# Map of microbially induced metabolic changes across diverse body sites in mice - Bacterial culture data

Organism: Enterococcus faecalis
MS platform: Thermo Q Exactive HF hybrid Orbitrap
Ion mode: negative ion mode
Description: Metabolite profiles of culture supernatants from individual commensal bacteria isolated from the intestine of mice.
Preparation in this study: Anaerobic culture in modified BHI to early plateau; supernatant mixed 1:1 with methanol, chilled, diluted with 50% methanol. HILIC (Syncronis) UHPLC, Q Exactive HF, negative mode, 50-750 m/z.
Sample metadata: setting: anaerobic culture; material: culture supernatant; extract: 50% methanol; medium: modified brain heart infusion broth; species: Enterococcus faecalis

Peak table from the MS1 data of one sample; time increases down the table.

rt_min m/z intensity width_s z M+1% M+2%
3.98 265.147 7.2e4 3 1 12 -
3.98 187.071 5.2e4 10 - - -
3.98 113.035 4.5e4 8 - - -
3.98 216.087 3.9e4 6 - - -
3.98 238.032 2.6e4 8 - - -
3.98 143.046 2.3e4 8 - - -
3.98 158.045 2.3e4 7 - - -
3.98 89.031 2.1e4 3 - - -
3.98 277.103 1.9e4 7 - - -
3.98 352.873 1.7e4 5 - - -
3.98 354.870 1.7e4 5 - - -
3.98 318.894 1.3e4 8 - - -
3.98 182.081 1.1e4 8 - - -
3.99 89.040 9.3e4 5 - - -
3.99 157.871 3.9e4 11 - - -
3.99 157.870 2.8e4 7 - - -
3.99 89.029 2.0e4 12 - - -
3.99 89.019 2.0e4 5 - - -
3.99 264.086 1.1e4 5 - - -
4.00 89.009 1.2e5 7 - - -
4.00 184.061 2.4e4 8 - - -
4.00 89.017 2.0e4 10 - - -
4.00 159.869 1.6e4 15 - - -
4.00 352.150 1.4e4 12 - - -
4.00 128.071 1.3e4 5 - - -
4.01 89.040 1.1e5 7 - - -
4.01 249.087 8.8e4 8 1 12 -
4.01 146.045 7.8e4 7 - - -
4.01 339.118 4.8e4 8 1 18 -
4.01 292.081 4.0e4 5 1 12 -
4.01 213.888 2.4e4 10 - - -
4.01 244.849 1.7e4 3 - - -
4.01 145.061 1.4e4 5 - - -
4.01 285.063 1.3e4 8 - - -
4.02 295.092 8.9e4 7 1 13 -
4.02 224.802 8.0e4 8 - - -
4.02 229.951 7.0e4 81 - - -
4.02 318.736 6.7e4 14 - - -
4.02 278.979 2.5e4 49 - - -
4.02 226.801 2.5e4 9 - - -
4.02 248.059 2.1e4 5 - - -
4.02 148.979 1.9e4 54 - - -
4.02 219.076 1.8e4 8 - - -
4.02 257.818 1.6e4 10 - - -
4.02 157.050 1.6e4 8 - - -
4.02 247.107 1.6e4 8 - - -
4.02 102.056 1.5e4 5 - - -
4.02 226.799 1.3e4 9 - - -
4.02 334.103 1.3e4 7 - - -
4.02 320.124 1.3e4 7 - - -
4.04 116.920 9.2e4 6 - - -
4.04 100.926 5.5e4 12 - - -
4.04 132.867 4.0e4 9 - - -
4.04 257.113 3.4e4 7 - - -
4.04 178.919 3.1e4 51 - - -
4.04 134.864 2.4e4 8 - - -
4.04 364.150 2.3e4 8 1 19 -
4.04 97.931 2.3e4 14 - - -
4.04 287.745 1.9e4 13 - - -
4.04 246.846 1.8e4 6 - - -
4.04 255.821 1.8e4 8 - - -
4.04 310.095 1.7e4 8 - - -
4.04 134.865 1.6e4 8 - - -
4.04 118.924 1.5e4 42 - - -
4.04 136.862 1.2e4 4 - - -
4.04 228.797 1.2e4 8 - - -
4.05 89.040 1.1e5 6 - - -
4.05 274.118 1.0e5 8 1 14 -
4.05 312.191 5.3e4 17 1 17 -
4.05 118.926 1.9e4 75 - - -
4.05 289.742 1.7e4 16 - - -
4.06 157.872 4.0e4 10 - - -
4.06 183.040 3.5e4 6 - - -
4.06 89.018 2.1e4 5 - - -
4.06 292.093 1.4e4 6 - - -
4.06 139.051 1.4e4 6 - - -
4.06 100.914 1.3e4 25 - - -
4.07 61.988 8.5e4 33 - - -
4.07 107.025 3.2e4 10 - - -
4.07 89.031 1.7e4 6 - - -
4.08 89.008 1.0e5 9 - - -
4.08 314.134 2.7e4 7 - - -
4.08 244.081 2.7e4 7 - - -
4.08 380.712 1.4e4 10 - - -
4.09 146.982 6.0e4 67 - - -
4.09 201.087 3.1e4 8 - - -
4.09 89.019 2.4e4 8 - - -
4.09 121.051 1.8e4 4 - - -
4.09 266.825 1.8e4 3 - - -
4.09 227.959 1.7e4 8 - - -
4.09 215.066 1.3e4 9 - - -
4.10 89.009 6.3e4 4 - - -
4.10 90.028 1.6e4 16 - - -
4.12 89.040 8.9e4 3 1 5 -
4.12 222.810 7.2e4 3 - - -
4.12 89.041 1.4e4 8 - - -
4.13 89.040 6.5e4 3 - - -
4.13 212.038 4.3e4 5 - - -
4.13 168.066 1.9e4 8 - - -
4.13 179.879 1.4e4 15 - - -
4.14 309.173 1.2e4 8 - - -
4.15 180.875 8.1e4 17 - - -
4.15 222.076 6.8e4 6 1 12 -
4.15 293.178 2.2e4 8 - - -
4.15 127.003 2.1e4 6 - - -
4.15 198.022 1.8e4 6 - - -
4.15 345.119 1.1e4 9 - - -
4.16 213.087 4.1e4 6 1 12 -
4.16 242.854 2.2e4 14 - - -
4.16 84.951 1.3e4 10 - - -
4.16 293.048 1.2e4 7 - - -
4.17 82.954 5.1e4 8 - - -
4.17 197.092 3.5e4 5 - - -
4.17 182.873 3.4e4 16 - - -
4.17 215.103 1.4e4 9 - - -
4.19 299.113 2.8e4 6 - - -
4.19 208.851 1.4e4 7 - - -
4.19 265.830 1.2e4 8 - - -
4.19 245.815 1.2e4 12 - - -
4.20 412.171 4.2e4 8 1 19 -
4.20 328.186 4.0e4 6 1 19 -
4.20 155.906 2.6e4 15 - - -
4.20 207.038 1.4e4 8 - - -
4.20 365.118 1.3e4 6 - - -
4.20 138.055 1.1e4 7 - - -
4.21 191.049 8.9e4 5 - - -
4.21 89.040 8.8e4 11 - - -
4.21 222.810 7.2e4 8 - - -
4.21 148.043 7.1e4 6 - - -
4.21 265.147 5.4e4 7 1 10 -
4.21 314.113 4.7e4 6 - - -
4.21 141.066 4.1e4 7 - - -
4.21 197.066 3.2e4 10 - - -
4.21 253.043 3.2e4 8 - - -
4.21 268.821 2.3e4 8 - - -
4.21 259.900 2.1e4 10 - - -
4.21 121.913 1.8e4 13 - - -
4.21 198.076 1.5e4 8 - - -
4.21 301.833 1.3e4 13 - - -
4.21 241.092 1.3e4 11 - - -
4.21 270.072 1.1e4 8 - - -
4.21 292.054 1.1e4 7 - - -
4.22 199.880 9.6e4 9 - - -
4.22 61.988 9.0e4 10 - - -
4.22 158.900 6.5e4 13 - - -
4.22 290.862 2.6e4 16 - - -
4.22 343.081 2.1e4 10 - - -
4.23 89.009 8.7e4 6 - - -
4.23 206.854 7.0e4 10 - - -
4.23 89.040 6.6e4 4 - - -
4.23 151.060 5.3e4 10 - - -
4.23 229.860 4.1e4 6 - - -
4.23 262.833 3.8e4 8 - - -
4.23 208.060 3.7e4 9 - - -
4.23 245.816 3.7e4 12 - - -
4.23 285.839 2.6e4 7 - - -
4.23 169.989 2.5e4 11 - - -
4.23 201.926 2.4e4 11 - - -
4.23 395.118 2.4e4 8 - - -
4.23 214.934 2.4e4 13 - - -
4.23 291.097 1.8e4 6 - - -
4.23 313.868 1.8e4 9 - - -
4.23 57.967 1.7e4 5 - - -
4.23 274.857 1.5e4 9 - - -
4.23 411.223 1.1e4 7 - - -
4.24 351.092 5.7e4 8 1 17 -
4.24 213.123 2.6e4 10 - - -
4.24 203.905 2.2e4 11 - - -
4.24 97.968 1.5e4 11 - - -
4.24 58.979 1.3e4 6 - - -
4.25 287.087 2.8e4 9 1 16 -
4.25 201.051 2.5e4 9 - - -
4.27 148.062 8.6e4 6 1 7 -
4.27 88.040 6.6e4 6 - - -
4.27 183.847 4.4e4 13 - - -
4.27 301.103 3.1e4 6 - - -
4.27 305.086 3.0e4 7 - - -
4.27 239.827 2.4e4 13 - - -
4.27 275.102 2.3e4 5 - - -
4.27 258.923 1.4e4 12 - - -
4.27 390.102 1.3e4 8 - - -
4.27 341.063 1.1e4 8 - - -
4.28 222.810 8.4e4 4 - - -
4.28 89.008 7.7e4 7 - - -
4.28 131.046 4.2e4 6 - - -
4.28 185.949 2.9e4 12 - - -
4.28 185.844 2.5e4 14 - - -
4.28 236.894 2.2e4 19 - - -
4.28 216.821 1.8e4 21 - - -
4.28 278.827 1.6e4 23 - - -
4.28 260.113 1.1e4 7 - - -
4.29 139.039 1.7e4 6 - - -
4.29 95.050 1.1e4 5 - - -
4.30 168.989 3.7e4 4 - - -
4.30 212.978 2.3e4 4 - - -
4.30 89.030 1.7e4 15 - - -
4.31 89.008 9.1e4 3 - - -
4.31 198.087 6.6e4 6 1 9 -
4.31 267.856 4.2e4 9 - - -
4.31 160.841 3.5e4 54 - - -
4.31 283.128 2.3e4 6 - - -
4.31 202.071 2.2e4 6 - - -
4.31 269.853 2.2e4 9 - - -
4.31 124.001 1.9e4 36 - - -
4.31 218.818 1.3e4 5 - - -
4.31 183.029 1.2e4 6 - - -
4.31 234.953 1.1e4 34 - - -
4.31 232.027 1.1e4 6 - - -
4.33 144.959 4.2e4 46 - - -
4.33 249.807 3.9e4 4 - - -
4.33 214.071 3.9e4 6 - - -
4.33 162.838 3.1e4 37 - - -
4.33 245.077 1.7e4 8 - - -
4.33 89.019 1.3e4 11 - - -
4.33 287.055 1.2e4 4 - - -
4.33 186.953 1.2e4 49 - - -
4.33 340.186 1.1e4 6 - - -
4.34 116.920 7.1e4 22 - - -
4.34 176.874 2.1e4 30 - - -
4.35 312.093 1.6e4 8 - - -
4.35 89.032 1.2e4 9 - - -
4.36 314.098 7.9e4 6 1 12 -
4.36 89.040 7.8e4 7 - - -
4.36 89.009 5.9e4 4 - - -
4.36 157.871 4.7e4 18 - - -
4.36 170.045 4.5e4 25 - - -
4.36 249.807 3.7e4 17 - - -
4.36 108.935 1.8e4 63 - - -
4.36 373.032 1.5e4 6 - - -
4.36 237.039 1.5e4 5 - - -
4.37 300.097 7.5e4 5 - - -
4.37 425.239 6.7e4 7 1 23 -
4.37 146.045 4.3e4 11 - - -
4.37 341.095 3.8e4 6 - - -
4.37 336.080 2.9e4 6 - - -
4.37 329.006 2.3e4 6 - - -
4.37 514.187 1.1e4 7 - - -
4.38 297.069 5.7e4 6 1 8 -
4.38 374.129 4.4e4 50 - - -
4.38 459.171 3.6e4 4 1 16 -
4.38 259.129 2.3e4 8 - - -
4.38 287.040 1.5e4 7 - - -
4.38 200.055 1.3e4 6 - - -
4.40 262.038 1.1e5 6 1 8 5
4.40 298.128 4.3e4 6 1 18 -
4.40 283.067 2.9e4 6 - - -
4.40 306.093 1.9e4 26 - - -
4.40 265.058 1.9e4 6 - - -
4.41 117.928 7.7e4 21 - - -
4.41 89.008 7.2e4 8 - - -
4.41 89.031 1.5e4 6 - - -
4.42 219.043 2.7e4 8 - - -
4.42 304.046 2.7e4 5 - - -
4.42 352.873 2.4e4 5 - - -
4.42 354.870 1.9e4 6 - - -
4.42 299.030 1.8e4 6 - - -
4.42 422.122 1.6e4 4 - - -
4.42 274.955 1.1e4 5 - - -
4.43 260.020 3.9e4 5 - - -
4.43 291.957 3.5e4 5 - - -
4.43 385.073 1.9e4 3 - - -
4.43 346.975 1.6e4 5 - - -
4.43 277.072 1.5e4 6 - - -
4.43 277.049 1.3e4 5 - - -
4.43 89.017 1.2e4 10 - - -
4.44 225.062 1.0e5 6 1 9 -
4.44 92.025 9.2e4 5 - - -
4.44 316.897 9.1e4 5 1 7 64
4.44 158.045 5.0e4 6 - - -
4.44 220.046 4.3e4 6 - - -
4.44 171.007 4.2e4 5 - - -
4.44 162.982 2.5e4 3 - - -
4.44 74.962 1.1e4 23 - - -
4.45 203.018 9.4e4 6 - - -
4.45 247.044 3.3e4 6 - - -
4.45 181.036 2.6e4 6 - - -
4.45 234.955 2.3e4 5 - - -
4.45 190.071 1.8e4 8 - - -
4.45 226.082 1.7e4 8 - - -
4.45 172.946 1.3e4 50 - - -
4.45 271.005 1.1e4 7 - - -
4.46 282.154 2.4e4 16 - - -
4.46 215.885 1.6e4 20 - - -
4.46 284.098 1.4e4 25 - - -
4.46 326.170 1.4e4 7 - - -
4.46 173.004 1.4e4 6 - - -
4.48 238.128 4.2e4 16 - - -
4.48 135.060 2.6e4 7 - - -
4.48 249.054 1.7e4 6 - - -
4.48 312.074 1.3e4 6 - - -
4.49 125.873 1.1e4 22 - - -
4.50 144.030 6.0e4 6 - - -
4.50 322.103 2.9e4 6 - - -
4.50 102.956 2.4e4 23 - - -
4.50 366.129 2.0e4 6 - - -
4.50 331.092 1.6e4 5 - - -
4.50 361.114 1.5e4 6 - - -
4.50 298.139 1.2e4 13 - - -
4.51 89.040 7.1e4 5 - - -
4.51 185.949 4.0e4 16 - - -
4.51 199.108 3.0e4 7 - - -
4.51 206.996 2.1e4 6 - - -
4.51 171.029 1.5e4 9 - - -
4.51 230.081 1.3e4 5 - - -
4.51 89.019 1.2e4 9 - - -
4.52 144.943 1.2e4 26 - - -
4.52 250.071 1.2e4 4 - - -
4.53 222.810 5.5e4 7 - - -
4.53 128.959 5.4e4 38 - - -
4.53 89.017 1.2e4 8 - - -
4.55 214.082 1.0e5 9 1 8 -
4.55 89.009 6.8e4 10 - - -
4.55 89.040 6.5e4 5 - - -
4.55 102.948 4.2e4 27 - - -
4.55 332.099 1.9e4 24 - - -
4.55 443.190 1.5e4 10 - - -
4.55 331.103 1.4e4 25 - - -
4.56 84.990 6.5e4 24 - - -
4.56 157.036 3.4e4 4 - - -
4.57 339.198 3.4e4 17 1 20 -
4.57 143.045 2.0e4 6 - - -
4.57 416.166 1.9e4 6 - - -
4.58 241.118 1.1e5 6 1 9 -
4.58 173.056 9.8e4 6 1 3 -
4.58 369.114 3.8e4 26 - - -
4.58 134.864 2.9e4 15 - - -
4.58 213.888 2.4e4 21 - - -
4.58 304.113 1.9e4 8 - - -
4.58 376.113 1.6e4 4 - - -
4.58 298.176 1.3e4 5 - - -
4.58 136.862 1.2e4 6 - - -
4.58 180.899 1.2e4 23 - - -
4.58 202.996 1.1e4 4 - - -
4.60 201.957 9.6e4 24 - - -
4.60 246.846 5.0e4 12 - - -
4.60 174.001 4.6e4 6 - - -
4.60 261.087 3.0e4 5 - - -
4.60 255.821 3.0e4 9 - - -
4.60 101.980 2.9e4 6 - - -
4.60 169.025 2.2e4 52 - - -
4.60 248.843 1.8e4 11 - - -
4.60 207.918 1.7e4 6 - - -
4.60 101.924 1.2e4 25 - - -
4.61 201.801 7.6e4 10 - - -
4.61 244.849 5.5e4 11 - - -
4.61 146.965 5.2e4 5 - - -
4.61 257.818 3.4e4 9 - - -
4.61 151.060 2.8e4 10 - - -
4.61 134.865 1.9e4 11 - - -
4.61 129.975 1.8e4 6 - - -
4.61 188.932 1.4e4 33 - - -
4.62 328.186 9.4e4 6 1 15 -
4.62 193.815 3.8e4 10 - - -
4.62 222.829 2.2e4 4 - - -
4.62 248.921 1.4e4 5 - - -
4.62 425.202 1.3e4 6 - - -
4.62 175.957 1.2e4 24 - - -
4.62 284.957 1.1e4 19 - - -
4.63 117.928 8.1e4 45 - - -
4.63 89.040 6.4e4 8 - - -
4.63 128.007 5.6e4 3 - - -
4.63 173.962 3.7e4 23 - - -
4.63 271.985 3.5e4 3 - - -
4.63 114.934 3.5e4 105 - - -
4.63 277.139 3.1e4 7 - - -
4.63 145.931 2.6e4 22 - - -
4.63 316.150 1.9e4 3 - - -
4.63 245.946 1.8e4 20 - - -
4.63 224.826 1.5e4 5 - - -
4.63 312.975 1.3e4 5 - - -
4.63 61.979 1.2e4 3 - - -
4.63 322.071 1.2e4 13 - - -
4.63 208.855 1.2e4 3 - - -
4.63 291.876 1.1e4 3 - - -
4.64 241.972 1.0e5 15 - - -
4.64 326.048 3.3e4 4 - - -
4.64 295.946 2.8e4 5 - - -
4.64 396.012 2.6e4 4 - - -
4.64 286.014 2.3e4 7 - - -
4.64 300.791 2.1e4 2 - - -
4.64 302.098 2.0e4 2 - - -
4.64 264.072 2.0e4 4 - - -
4.64 112.953 1.9e4 5 - - -
4.64 420.139 1.8e4 3 - - -
4.64 401.027 1.6e4 2 - - -
4.64 286.880 1.3e4 2 - - -
4.64 280.102 1.2e4 4 - - -
4.64 101.941 1.1e4 9 - - -
4.65 128.063 9.1e4 2 - - -
4.65 262.038 8.2e4 4 - - -
4.65 333.998 3.6e4 6 - - -
4.65 387.139 3.3e4 5 - - -
4.65 215.103 1.8e4 7 - - -
4.65 269.965 1.6e4 10 - - -
4.65 174.022 1.5e4 5 - - -
4.66 85.029 4.4e4 5 - - -
4.66 343.124 4.3e4 5 - - -
4.66 328.983 4.3e4 9 - - -
4.66 199.977 4.1e4 15 - - -
4.66 267.952 3.4e4 13 - - -
